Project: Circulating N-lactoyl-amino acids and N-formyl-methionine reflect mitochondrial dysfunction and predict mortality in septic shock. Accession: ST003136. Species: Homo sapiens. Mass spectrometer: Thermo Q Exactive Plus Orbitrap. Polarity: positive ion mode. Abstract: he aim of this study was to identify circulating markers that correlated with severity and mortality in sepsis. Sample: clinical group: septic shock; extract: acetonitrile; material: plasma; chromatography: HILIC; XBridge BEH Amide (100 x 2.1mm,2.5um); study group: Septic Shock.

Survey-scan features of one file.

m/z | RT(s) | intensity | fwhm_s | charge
286.144 | 180 | 2.8e6 | 12 | 1
286.104 | 180 | 1.9e6 | 11 | 1
151.062 | 181 | 2.1e6 | 11 | 1
308.085 | 181 | 1.8e6 | 11 | 1
159.028 | 187 | 7.5e6 | 6 | 1
375.261 | 188 | 3.8e6 | 7 | 2
247.144 | 188 | 1.7e6 | 12 | 1
137.046 | 189 | 7.9e7 | 6 | 1
286.201 | 189 | 1.2e7 | 13 | 1
250.105 | 191 | 1.4e7 | 6 | 1
113.035 | 192 | 5.3e6 | 7 | 1
114.062 | 192 | 4.2e6 | 6 | -
136.048 | 193 | 2.1e6 | 9 | -
227.125 | 195 | 8.9e7 | 9 | 1
114.066 | 196 | 8.3e8 | 12 | 1
115.069 | 196 | 3.7e7 | 12 | 1
115.063 | 196 | 9.2e6 | 12 | 1
209.117 | 196 | 1.9e6 | 15 | 1
228.122 | 196 | 1.9e6 | 9 | 1
191.107 | 196 | 1.7e6 | 16 | 1
114.069 | 199 | 9.3e6 | 8 | 1
114.071 | 199 | 4.7e6 | 12 | 1
114.072 | 199 | 2.2e6 | 11 | -
166.072 | 201 | 6.3e6 | 7 | 1
247.092 | 205 | 2.2e6 | 9 | 1
115.050 | 205 | 1.8e6 | 10 | 1
260.186 | 206 | 3.3e6 | 11 | 1
181.053 | 213 | 4.0e6 | 10 | 1
338.050 | 216 | 3.4e6 | 18 | -
336.053 | 216 | 1.7e6 | 18 | -
442.153 | 216 | 1.6e6 | 7 | 1
404.192 | 217 | 6.1e6 | 5 | 1
340.047 | 217 | 2.7e6 | 18 | -
547.305 | 218 | 2.7e6 | 5 | 1
414.300 | 218 | 2.5e6 | 5 | 1
432.311 | 218 | 1.9e6 | 5 | 1
444.057 | 218 | 1.5e6 | 17 | -
265.118 | 221 | 4.7e7 | 5 | 1
130.050 | 221 | 5.3e6 | 5 | 1
713.067 | 221 | 4.9e6 | 18 | 1
280.154 | 221 | 4.3e6 | 8 | 1
711.070 | 221 | 4.1e6 | 18 | 1
717.061 | 221 | 2.3e6 | 18 | 1
709.073 | 221 | 2.1e6 | 18 | 1
446.054 | 221 | 1.8e6 | 17 | -
313.085 | 222 | 1.6e7 | 6 | 1
304.212 | 223 | 2.5e6 | 7 | 1
430.295 | 226 | 1.1e7 | 6 | 1
412.285 | 226 | 4.2e6 | 6 | 1
130.061 | 226 | 3.5e6 | 7 | 1
255.227 | 227 | 4.6e7 | 7 | 1
466.316 | 227 | 2.8e7 | 6 | 1
448.306 | 227 | 1.1e7 | 6 | 1
483.343 | 227 | 7.4e6 | 6 | 1
121.028 | 227 | 7.1e6 | 5 | 1
196.061 | 227 | 3.1e6 | 5 | 1
246.170 | 229 | 1.0e7 | 11 | 1
146.027 | 229 | 2.1e6 | 6 | 1
348.135 | 233 | 6.9e6 | 20 | 1
158.027 | 238 | 3.0e6 | 5 | 1
244.155 | 242 | 1.9e6 | 7 | 1
118.123 | 242 | 1.7e6 | 5 | 1
249.061 | 243 | 1.7e6 | 6 | 1
205.097 | 244 | 4.1e7 | 7 | 1
188.071 | 244 | 2.8e7 | 7 | 1
175.071 | 244 | 9.5e6 | 7 | 1
227.079 | 244 | 6.7e6 | 5 | 1
243.053 | 244 | 4.2e6 | 6 | 1
259.050 | 245 | 6.7e6 | 5 | 1
107.049 | 245 | 1.9e6 | 3 | 1
118.086 | 245 | 1.8e6 | 63 | -
166.086 | 246 | 3.9e8 | 7 | 1
120.081 | 246 | 1.7e8 | 7 | 1
103.054 | 246 | 1.3e7 | 6 | 1
666.390 | 246 | 5.2e6 | 6 | 1
118.065 | 246 | 3.7e6 | 6 | 1
149.060 | 246 | 3.7e6 | 7 | 1
131.049 | 246 | 3.1e6 | 7 | 1
364.225 | 246 | 2.4e6 | 6 | 2
342.212 | 246 | 2.1e6 | 6 | 2
167.084 | 246 | 1.6e6 | 6 | -
578.338 | 248 | 5.8e7 | 6 | 1
209.092 | 248 | 5.1e7 | 6 | 1
235.173 | 248 | 3.8e7 | 6 | 1
622.364 | 248 | 2.1e7 | 5 | 1
231.074 | 248 | 2.1e7 | 6 | 1
192.065 | 248 | 1.1e7 | 6 | 1
94.065 | 248 | 4.2e6 | 6 | 1
247.048 | 248 | 3.0e6 | 6 | 1
136.076 | 248 | 2.9e6 | 5 | 1
253.056 | 248 | 2.0e6 | 7 | 1
534.312 | 249 | 1.3e8 | 5 | 1
539.267 | 249 | 5.9e6 | 5 | 1
296.149 | 249 | 3.7e6 | 6 | -
281.113 | 249 | 3.3e6 | 5 | 1
303.095 | 249 | 3.0e6 | 5 | 1
555.241 | 249 | 2.3e6 | 5 | -
583.293 | 249 | 2.0e6 | 5 | 1
490.286 | 250 | 2.1e8 | 5 | 1
232.154 | 250 | 1.7e7 | 7 | 1
495.241 | 250 | 1.2e7 | 5 | 1
511.215 | 250 | 3.7e6 | 5 | 1
446.260 | 251 | 2.6e8 | 5 | 1
451.215 | 251 | 1.7e7 | 5 | 1
467.189 | 251 | 5.0e6 | 5 | 1
429.233 | 251 | 3.1e6 | 5 | 1
402.233 | 252 | 3.0e8 | 6 | 1
385.207 | 252 | 8.5e6 | 6 | 1
423.162 | 252 | 5.5e6 | 6 | 1
430.264 | 252 | 1.6e6 | 5 | 1
103.039 | 252 | 1.5e6 | 6 | -
407.188 | 253 | 2.2e7 | 6 | 1
429.171 | 253 | 1.7e6 | 5 | -
358.207 | 255 | 3.0e8 | 5 | 1
132.102 | 255 | 1.6e8 | 7 | 1
86.096 | 255 | 5.0e7 | 6 | 1
363.162 | 255 | 3.1e7 | 6 | 1
341.180 | 255 | 2.4e7 | 5 | 1
133.105 | 255 | 1.1e7 | 6 | 1
379.136 | 255 | 6.3e6 | 5 | 1
399.233 | 255 | 1.9e6 | 7 | 1
386.238 | 255 | 1.6e6 | 7 | 1
314.181 | 256 | 2.4e8 | 5 | 1
297.154 | 256 | 6.3e7 | 5 | 1
319.136 | 256 | 3.4e7 | 6 | 1
335.110 | 256 | 4.4e6 | 6 | 1
355.207 | 257 | 3.7e6 | 5 | 1
342.212 | 257 | 2.8e6 | 6 | 1
115.087 | 257 | 1.9e6 | 7 | 1
257.074 | 257 | 1.7e6 | 6 | -
267.059 | 258 | 1.0e7 | 6 | 1
253.128 | 259 | 1.5e8 | 5 | 1
270.155 | 259 | 1.4e8 | 5 | 1
275.110 | 259 | 6.2e7 | 5 | 1
298.186 | 259 | 6.4e6 | 6 | 1
311.181 | 259 | 6.3e6 | 5 | 1
291.084 | 259 | 5.7e6 | 5 | 1
235.118 | 259 | 5.4e6 | 5 | 1
207.123 | 259 | 4.6e6 | 5 | 1
103.039 | 259 | 2.6e6 | 11 | 1
242.100 | 262 | 4.7e6 | 5 | 1
220.118 | 262 | 3.5e6 | 5 | -
209.102 | 263 | 5.7e7 | 5 | 1
231.084 | 263 | 4.3e7 | 5 | 1
226.129 | 263 | 1.2e7 | 5 | 1
163.096 | 263 | 6.4e6 | 5 | 1
254.160 | 263 | 4.1e6 | 5 | 1
191.091 | 263 | 3.5e6 | 5 | 1
267.155 | 263 | 2.3e6 | 5 | -
247.058 | 263 | 1.9e6 | 5 | -
246.108 | 263 | 1.6e6 | 7 | 1
202.119 | 264 | 2.4e7 | 8 | 1
118.086 | 264 | 1.8e6 | 11 | -
120.081 | 264 | 1.7e6 | 8 | -
340.197 | 265 | 2.7e6 | 6 | 1
132.102 | 266 | 1.1e8 | 7 | 1
133.105 | 266 | 7.2e6 | 7 | 1
372.195 | 266 | 5.6e6 | 6 | 1
130.086 | 268 | 5.5e7 | 6 | 1
86.096 | 268 | 3.4e7 | 5 | 1
84.081 | 268 | 7.9e6 | 6 | 1
104.107 | 270 | 2.5e6 | 5 | -
187.058 | 271 | 1.0e7 | 5 | 1
244.079 | 271 | 9.4e6 | 8 | 1
165.076 | 271 | 2.6e6 | 5 | 1
146.081 | 271 | 2.0e6 | 5 | 1
182.102 | 271 | 1.9e6 | 5 | 1
139.050 | 271 | 1.7e6 | 5 | 1
260.053 | 271 | 1.7e6 | 8 | 1
218.139 | 272 | 4.1e7 | 6 | 1
221.158 | 272 | 3.6e7 | 6 | 1
150.058 | 274 | 4.7e7 | 6 | 1
133.032 | 274 | 1.2e7 | 6 | 1
246.095 | 274 | 1.6e6 | 5 | -
104.107 | 275 | 1.3e8 | 5 | 1
307.163 | 275 | 2.8e6 | 6 | 1
285.181 | 277 | 2.2e7 | 6 | 1
668.332 | 277 | 1.7e6 | 5 | 1
197.092 | 277 | 1.6e6 | 6 | -
118.086 | 278 | 5.3e8 | 7 | 1
384.159 | 278 | 2.2e8 | 6 | 1
235.165 | 278 | 7.8e7 | 6 | 1
501.237 | 278 | 3.2e7 | 5 | 1
119.090 | 278 | 3.0e7 | 7 | 1
406.140 | 278 | 2.2e7 | 10 | 1
140.068 | 278 | 8.9e6 | 5 | 1
767.310 | 278 | 6.0e6 | 6 | 1
340.169 | 278 | 3.8e6 | 6 | 1
422.114 | 278 | 1.8e6 | 10 | 1
789.291 | 278 | 1.7e6 | 6 | 1
104.107 | 280 | 1.1e8 | 5 | -
221.186 | 280 | 1.7e7 | 7 | 1
257.147 | 280 | 6.8e6 | 7 | 1
261.181 | 280 | 1.7e6 | 5 | -
118.091 | 281 | 2.6e6 | 7 | 1
119.083 | 281 | 1.9e6 | 7 | -
144.102 | 283 | 1.7e7 | 7 | 1
176.139 | 283 | 7.7e6 | 7 | 1
428.122 | 283 | 2.6e6 | 13 | 1
177.135 | 284 | 2.0e6 | 6 | 1
